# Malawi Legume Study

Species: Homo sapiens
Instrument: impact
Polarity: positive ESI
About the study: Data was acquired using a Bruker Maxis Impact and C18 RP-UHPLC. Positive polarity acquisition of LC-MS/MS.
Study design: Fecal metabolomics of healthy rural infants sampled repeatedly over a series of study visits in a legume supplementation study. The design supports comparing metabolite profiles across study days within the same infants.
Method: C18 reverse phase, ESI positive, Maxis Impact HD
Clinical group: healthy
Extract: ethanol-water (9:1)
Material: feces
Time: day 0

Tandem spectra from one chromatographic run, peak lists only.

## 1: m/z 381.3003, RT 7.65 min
# m/z;I(rel) %
81.889;10
84.081;7
87.047;9
109.104;8
111.080;7
127.111;10
176.985;7
198.182;6
199.240;7
218.994;6
240.240;7
255.124;7
260.102;6
287.884;8
296.295;7
315.234;9
322.347;10
338.014;7
338.346;16
362.324;6
379.330;14
381.303;100

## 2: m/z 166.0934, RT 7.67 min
# m/z;I(rel) %
81.045;4
107.064;5
124.088;100
148.089;17
149.086;5
150.066;10

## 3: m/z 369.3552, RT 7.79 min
# m/z;I(rel) %
83.086;9
95.091;12
108.092;11
109.100;15
116.978;11
124.088;7
125.136;8
134.111;8
145.101;8
148.016;9
149.133;20
159.112;9
161.132;12
165.168;8
184.073;7
215.178;10
219.105;7
245.227;7
306.191;8
367.138;12
367.340;20
369.354;100

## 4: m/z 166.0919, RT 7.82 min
# m/z;I(rel) %
81.044;9
84.043;3
88.063;5
109.102;4
120.087;5
123.093;4
124.087;100
124.168;4
125.072;7
125.096;10
126.053;3
126.088;3
138.022;4
148.089;19
149.096;7

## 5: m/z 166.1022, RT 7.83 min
# m/z;I(rel) %
82.024;3
83.062;2
107.062;2
123.097;2
124.088;54
125.072;8
125.090;8
135.058;2
148.054;2
148.080;2
164.109;2
166.101;100

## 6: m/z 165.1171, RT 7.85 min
# m/z;I(rel) %
81.040;16
83.054;11
84.045;7
107.059;7
123.059;13
124.087;100
125.072;16
140.041;8
148.063;8
148.089;17
149.095;20
165.115;68

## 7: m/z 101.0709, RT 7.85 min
# m/z;I(rel) %
83.087;14
101.071;100

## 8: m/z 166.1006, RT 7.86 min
# m/z;I(rel) %
81.042;3
85.047;2
100.111;4
107.049;2
109.005;3
110.855;3
120.075;2
121.076;2
124.088;66
125.069;5
125.088;7
126.071;4
148.086;6
149.079;3
150.070;3
151.000;2
164.120;2
166.101;100

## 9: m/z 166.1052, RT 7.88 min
# m/z;I(rel) %
84.044;11
107.061;4
107.086;4
108.063;6
109.022;3
120.082;6
123.914;6
124.089;100
125.074;9
125.090;18
148.090;8
150.064;7
151.094;3

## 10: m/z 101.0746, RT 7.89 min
# m/z;I(rel) %
83.086;5
98.010;10
101.071;100

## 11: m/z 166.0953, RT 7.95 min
# m/z;I(rel) %
84.036;2
84.049;4
124.089;77
125.074;10
148.087;7
150.068;5
166.099;100

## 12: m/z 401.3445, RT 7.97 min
# m/z;I(rel) %
85.034;6
99.041;7
121.062;6
128.964;9
133.974;6
145.109;8
181.085;5
182.892;6
184.077;9
184.894;6
186.134;6
197.074;9
197.142;7
219.100;6
294.975;7
297.274;5
316.989;7
381.312;8
384.332;5
399.206;10
399.309;24
401.347;100

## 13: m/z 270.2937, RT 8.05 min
# m/z;I(rel) %
84.079;56
97.103;39
116.071;46
135.005;50
137.136;46
142.952;43
148.088;50
190.127;50
213.114;35
215.155;59
215.181;39
230.090;61
230.140;100
231.129;65
232.141;31
237.101;33

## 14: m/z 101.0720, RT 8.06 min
# m/z;I(rel) %
83.086;6
101.072;100

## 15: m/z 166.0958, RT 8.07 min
# m/z;I(rel) %
80.951;3
84.044;6
107.065;4
121.979;2
122.077;3
123.986;3
124.088;77
125.090;4
148.089;3
149.075;4
166.099;100

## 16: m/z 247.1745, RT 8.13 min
# m/z;I(rel) %
124.089;100
125.100;11
148.089;25
148.109;8
165.120;5
166.095;8
177.009;5
184.895;10
205.123;8
247.171;34

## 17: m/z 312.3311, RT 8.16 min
# m/z;I(rel) %
149.062;34
149.146;39
152.041;27
172.089;22
184.888;18
185.873;23
188.092;33
240.093;28
242.852;24
244.819;24
248.248;19
255.057;30
255.213;23
268.098;19
270.283;100
293.313;25
296.240;20

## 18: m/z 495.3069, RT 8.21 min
# m/z;I(rel) %
82.947;1
83.085;1
90.977;1
104.108;1
124.120;2
153.165;1
184.075;2
194.101;1
206.890;1
221.087;1
222.991;1
226.958;3
305.131;1
312.259;1
349.212;1
407.160;1
447.893;1
451.155;1
475.352;2
493.228;2
493.548;2
495.306;100

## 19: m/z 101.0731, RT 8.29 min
# m/z;I(rel) %
83.084;8
101.073;100

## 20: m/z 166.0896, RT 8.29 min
# m/z;I(rel) %
83.065;3
107.064;6
108.058;2
112.987;2
124.088;100
125.075;12
125.084;12
148.088;8
149.083;5
150.065;2
151.012;3

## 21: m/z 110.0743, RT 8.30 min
# m/z;I(rel) %
88.006;24
97.013;35
110.072;100

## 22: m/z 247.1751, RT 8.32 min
# m/z;I(rel) %
107.063;12
124.088;100
125.094;7
125.979;6
126.103;7
137.970;3
148.093;12
149.084;5
171.068;3
188.066;3
189.118;6
190.098;4
206.143;5
207.146;5

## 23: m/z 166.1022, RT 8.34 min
# m/z;I(rel) %
78.076;4
82.026;3
84.042;2
84.057;2
97.076;3
107.064;3
117.959;3
124.090;76
125.075;2
125.090;6
133.824;3
148.087;3
151.012;2
166.100;100

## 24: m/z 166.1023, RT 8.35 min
# m/z;I(rel) %
84.046;11
107.060;3
108.082;2
109.914;5
116.973;3
124.088;85
125.086;17
126.092;3
139.060;2
148.089;5
148.118;3
149.082;2
150.077;4
166.098;100

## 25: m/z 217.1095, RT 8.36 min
# m/z;I(rel) %
80.950;12
90.975;4
136.086;6
148.984;4
149.076;5
157.009;4
159.067;4
166.027;6
173.987;6
174.108;9
217.109;100

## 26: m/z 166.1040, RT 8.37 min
# m/z;I(rel) %
84.045;2
108.009;2
120.078;2
123.092;2
124.090;100
125.087;11
126.080;2
147.094;3
148.088;9
149.027;2
149.094;8
166.100;88

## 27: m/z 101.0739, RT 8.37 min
# m/z;I(rel) %
83.087;5
84.092;4
101.073;100

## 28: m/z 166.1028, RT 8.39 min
# m/z;I(rel) %
81.043;2
84.046;5
85.082;3
101.070;3
107.062;6
121.974;2
123.078;4
124.066;4
124.088;75
125.077;7
147.088;1
148.089;10
150.079;2
166.100;100

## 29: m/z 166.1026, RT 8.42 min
# m/z;I(rel) %
83.061;4
84.046;10
107.065;8
108.049;2
121.925;3
123.026;2
123.094;2
124.089;100
125.073;11
125.108;2
132.996;2
143.995;2
147.086;2
148.086;8
149.070;2
149.098;5
150.074;3
166.100;76

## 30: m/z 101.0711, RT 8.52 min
# m/z;I(rel) %
100.076;4
100.111;20
101.004;3
101.050;4
101.072;100
101.113;13

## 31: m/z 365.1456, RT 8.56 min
# m/z;I(rel) %
122.096;42
123.083;34
158.965;77
226.949;100
252.880;79
259.064;42
275.201;31
292.078;34
305.136;31
305.309;34
309.164;37
349.174;26
363.210;39
363.254;65

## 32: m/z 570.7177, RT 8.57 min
# m/z;I(rel) %
95.086;7
99.081;8
115.075;7
117.088;12
164.009;8
184.887;9
186.123;8
190.166;8
203.140;9
261.059;7
283.151;8
302.812;7
305.862;8
340.851;9
354.872;8
409.259;7
445.288;7
472.766;11
511.257;9
527.355;7
568.562;22
570.719;100

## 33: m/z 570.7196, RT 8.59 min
# m/z;I(rel) %
81.031;12
87.042;8
99.083;5
104.058;5
119.087;6
147.008;5
157.121;5
164.079;5
200.863;6
200.959;5
210.857;6
215.142;10
226.959;5
244.173;7
273.695;8
282.272;5
300.292;9
305.874;5
510.961;5
556.427;6
568.566;14
570.718;100

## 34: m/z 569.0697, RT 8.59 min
# m/z;I(rel) %
99.083;16
117.092;100
120.922;25
175.128;23
186.130;28
200.954;22
215.138;17
226.952;40
247.836;21
248.173;17
270.898;21
282.276;24
284.822;19
285.244;24
291.221;21
300.294;19
301.301;38
305.881;26
371.241;28
440.997;17
517.415;32
553.903;19

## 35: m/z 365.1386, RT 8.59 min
# m/z;I(rel) %
80.950;7
90.977;11
137.057;4
142.189;5
151.094;5
158.954;5
162.999;5
184.890;9
202.896;4
210.101;5
226.951;10
252.871;3
269.196;4
291.166;6
323.175;5
363.131;5
365.139;100

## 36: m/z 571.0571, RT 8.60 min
# m/z;I(rel) %
81.030;14
89.063;7
117.094;7
175.130;5
184.888;7
185.901;6
191.015;5
233.175;12
267.178;6
282.191;6
282.275;5
291.214;10
300.277;10
302.210;9
402.786;5
409.276;8
424.927;6
465.774;6
545.363;6
568.571;23
569.527;6
571.053;100

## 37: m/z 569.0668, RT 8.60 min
# m/z;I(rel) %
101.059;29
117.091;62
148.011;38
157.121;30
175.134;46
186.123;30
233.189;33
244.161;28
255.165;40
267.155;32
273.189;33
282.280;46
291.206;29
301.292;30
302.197;28
310.306;28
313.204;39
429.298;30
441.023;28
496.844;28
550.497;29
567.368;100

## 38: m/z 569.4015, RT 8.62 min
# m/z;I(rel) %
81.030;100
117.091;49
186.125;55
190.024;36
200.954;35
215.147;53
233.170;47
244.051;47
244.166;86
282.272;34
300.303;38
302.209;64
313.196;37
331.205;47
387.241;32
487.335;54
536.981;31
549.489;31
559.851;31
563.377;36
563.736;42
569.397;32

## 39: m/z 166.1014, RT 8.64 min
# m/z;I(rel) %
107.058;13
119.995;5
124.087;100
125.085;7
126.079;3
140.106;4
148.088;17
149.078;4
151.009;3

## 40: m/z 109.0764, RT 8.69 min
# m/z;I(rel) %
78.998;9
83.058;4
88.006;5
109.075;100

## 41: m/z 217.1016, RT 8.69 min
# m/z;I(rel) %
80.950;32
82.947;4
90.965;7
90.976;11
189.116;7
198.070;7
200.117;12
201.127;5
217.103;100

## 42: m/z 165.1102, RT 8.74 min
# m/z;I(rel) %
81.042;2
82.064;4
83.062;9
84.045;4
107.050;3
107.062;4
108.066;5
122.059;4
124.087;100
125.086;13
126.075;4
136.088;3
148.087;15
149.072;3

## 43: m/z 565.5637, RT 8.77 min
# m/z;I(rel) %
226.950;17
228.956;5
233.177;6
280.264;5
281.299;12
282.282;100
283.210;5
283.284;22
299.303;15
300.307;8
309.324;13
310.309;85
310.347;5
311.313;18
312.320;7
327.337;6
328.335;5
337.099;7
547.525;7
562.343;7
563.364;11
565.560;71

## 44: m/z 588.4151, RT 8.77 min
# m/z;I(rel) %
81.031;51
117.090;46
157.103;35
175.134;59
184.888;51
186.125;100
233.179;31
247.830;38
248.163;47
299.141;24
321.917;46
360.261;31
371.232;29
429.264;25
585.474;26

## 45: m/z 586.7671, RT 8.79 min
# m/z;I(rel) %
81.030;64
117.091;84
157.126;33
175.133;42
184.891;31
185.894;28
186.126;100
215.151;55
247.830;41
267.129;24
273.181;82
299.136;38
302.210;43
352.803;26
363.914;26
371.243;37
583.877;27

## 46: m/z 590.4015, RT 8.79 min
# m/z;I(rel) %
81.031;4
117.092;14
175.133;5
176.145;3
186.124;15
215.147;9
233.176;3
244.166;5
264.267;4
282.282;3
371.239;4
447.306;3
563.383;4
576.581;3
587.476;4
587.550;100
588.350;3
588.488;4
588.553;50
588.747;3
588.886;3
590.403;96

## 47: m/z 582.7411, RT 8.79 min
# m/z;I(rel) %
81.029;33
117.092;100
123.127;30
175.139;70
180.024;30
204.140;28
206.141;31
219.219;32
231.158;30
244.169;50
263.238;38
267.175;47
273.189;63
280.307;29
285.257;30
331.220;32
413.180;34
429.302;54
441.338;28
447.293;29
545.779;28
553.580;32

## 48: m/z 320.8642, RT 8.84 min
# m/z;I(rel) %
119.980;11
125.057;9
133.027;8
143.105;6
160.112;7
184.889;30
201.132;9
213.114;6
233.156;6
236.105;10
237.109;8
250.106;9
252.878;25
260.015;7
263.084;6
263.136;9
276.046;8
279.130;8
298.879;6
301.212;9
302.080;9
319.167;100

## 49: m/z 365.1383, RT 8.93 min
# m/z;I(rel) %
82.945;8
89.995;7
90.976;28
99.081;9
111.120;10
123.030;10
133.101;12
158.966;17
161.131;13
163.147;12
181.926;8
184.890;15
191.011;8
195.965;8
226.933;8
232.204;8
238.160;7
264.083;10
300.026;7
305.170;8
347.083;9
365.137;100

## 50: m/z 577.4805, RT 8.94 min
# m/z;I(rel) %
87.046;10
90.976;8
117.091;12
149.132;8
216.926;8
223.000;7
254.255;8
264.271;20
265.281;14
282.280;10
295.195;7
295.897;15
323.251;18
325.293;8
363.884;8
385.206;10
440.958;12
558.544;10
574.467;9
575.401;9
575.511;9
577.477;100

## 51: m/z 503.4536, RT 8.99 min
# m/z;I(rel) %
150.991;18
165.923;21
168.035;15
184.886;49
230.911;15
242.039;17
252.874;20
297.092;16
307.082;19
320.864;22
365.146;16
421.848;15
457.339;16
468.805;15
501.246;15
501.308;30
501.349;54
501.394;20
501.444;18
501.771;17
501.824;16
503.456;100

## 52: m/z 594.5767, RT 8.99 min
# m/z;I(rel) %
175.125;8
195.961;7
233.177;10
235.966;7
236.239;69
237.235;18
252.273;15
254.250;14
264.269;100
265.271;14
282.280;18
283.277;8
310.318;11
313.283;7
504.923;15
558.573;9
574.529;7
576.572;77
577.477;7
577.578;47
578.576;8
591.399;10

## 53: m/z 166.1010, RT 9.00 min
# m/z;I(rel) %
80.948;1
83.058;1
104.990;1
106.064;2
107.061;5
108.064;1
109.074;1
123.965;1
124.087;80
125.074;4
126.065;3
136.112;2
139.097;2
147.100;2
148.088;4
149.064;2
150.063;2
166.098;100

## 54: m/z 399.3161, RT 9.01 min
# m/z;I(rel) %
90.977;100
104.002;57
147.016;55
158.966;52
163.908;61
182.888;52
190.886;55
190.905;59
200.081;64
202.896;45
211.038;55
211.094;45
219.064;57
232.093;82
233.010;64
233.046;75
241.196;55
259.004;50
270.969;64
273.115;45
297.164;50
308.125;80

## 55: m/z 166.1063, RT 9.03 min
# m/z;I(rel) %
77.036;2
80.947;2
82.028;2
83.059;2
84.044;4
84.082;2
107.061;3
111.095;2
123.094;3
124.048;2
124.087;100
125.035;2
125.077;10
147.098;2
148.088;6
150.070;2
151.016;2
151.052;1

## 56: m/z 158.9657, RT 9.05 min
# m/z;I(rel) %
90.976;100
102.076;6
132.005;5
132.076;4

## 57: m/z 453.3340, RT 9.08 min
# m/z;I(rel) %
90.979;21
105.003;10
142.953;8
162.997;9
167.061;8
180.074;9
184.887;27
187.036;86
188.043;11
208.078;10
213.981;8
216.926;14
218.918;10
251.121;8
273.073;8
302.826;8
313.276;9
337.009;8
338.108;8
386.979;8
451.230;10
453.334;100

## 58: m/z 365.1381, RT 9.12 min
# m/z;I(rel) %
82.946;7
87.976;8
90.976;25
105.029;9
117.022;7
151.032;7
151.111;6
158.966;34
177.082;5
184.892;6
191.032;9
226.950;10
228.947;7
242.106;7
295.019;6
299.124;8
300.076;8
312.950;10
326.131;7
363.142;11
365.135;100

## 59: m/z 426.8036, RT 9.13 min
# m/z;I(rel) %
85.102;19
90.975;42
129.124;18
135.117;19
137.068;18
163.115;31
165.035;22
165.065;17
165.095;100
174.103;18
184.885;25
191.139;18
219.129;18
226.950;32
233.150;20
252.885;28
270.316;17
312.960;20
359.158;18
411.367;19
425.202;59
426.797;17

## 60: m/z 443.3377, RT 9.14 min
# m/z;I(rel) %
87.046;8
152.960;9
169.992;10
184.891;20
190.022;9
206.100;9
231.043;13
233.024;22
255.126;12
261.117;8
263.971;15
279.099;9
289.116;9
321.163;21
377.015;8
382.987;10
399.250;8
399.945;8
417.234;9
441.280;9
441.320;28
443.333;100
